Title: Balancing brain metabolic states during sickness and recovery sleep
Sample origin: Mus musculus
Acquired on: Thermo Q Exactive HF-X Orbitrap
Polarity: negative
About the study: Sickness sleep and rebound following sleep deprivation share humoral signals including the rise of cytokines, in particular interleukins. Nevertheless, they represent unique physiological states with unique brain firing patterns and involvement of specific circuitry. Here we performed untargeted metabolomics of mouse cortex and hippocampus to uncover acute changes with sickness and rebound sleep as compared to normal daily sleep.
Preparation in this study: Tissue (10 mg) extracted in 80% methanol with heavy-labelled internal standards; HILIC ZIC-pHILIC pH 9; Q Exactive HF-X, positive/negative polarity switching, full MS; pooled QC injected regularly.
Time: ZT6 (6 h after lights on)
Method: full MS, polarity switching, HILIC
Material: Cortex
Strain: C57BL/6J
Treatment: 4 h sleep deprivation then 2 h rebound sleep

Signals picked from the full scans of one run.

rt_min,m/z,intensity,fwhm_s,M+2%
10.07,610.7997,1.1e6,9,-
10.07,398.8857,1.1e6,9,-
10.07,202.9321,5.8e5,8,-
10.07,298.8580,4.1e5,10,-
10.07,397.8893,2.9e5,8,-
10.09,277.0327,4.4e6,9,3
10.09,219.1752,3.1e6,10,-
10.09,87.0450,3.1e6,6,-
10.09,143.1075,2.9e6,3,-
10.09,84.0090,1.6e6,32,-
10.09,106.0409,9.9e5,6,-
10.09,101.0242,8.9e5,50,-
10.09,412.8819,7.9e5,12,-
10.09,135.9449,5.9e5,13,-
10.09,99.0086,5.5e5,10,-
10.09,109.0405,5.2e5,4,-
10.09,107.0362,3.0e5,6,-
10.09,137.9403,2.8e5,12,-
10.11,334.8794,3.3e6,11,5
10.11,285.0186,7.6e5,9,-
10.11,370.9101,6.8e5,12,-
10.11,436.8274,2.9e5,13,-
10.11,352.8898,2.6e5,8,-
10.13,121.0293,4.3e6,11,-
10.13,156.9459,3.9e6,7,-
10.13,254.9131,3.1e6,10,-
10.13,272.9334,1.9e6,12,-
10.13,236.9025,1.3e6,9,-
10.13,314.9051,1.2e6,15,-
10.13,133.0256,7.6e5,4,-
10.13,394.8556,5.6e5,25,-
10.13,198.9177,3.0e5,18,-
10.13,435.1187,2.9e5,8,-
10.13,432.8560,2.9e5,9,-
10.14,101.0606,4.1e6,46,-
10.14,216.9282,1.8e6,21,-
10.14,308.0572,7.7e5,30,-
10.14,321.0631,4.3e5,7,-
10.14,454.9758,3.2e5,9,-
10.14,72.9929,3.1e5,4,-
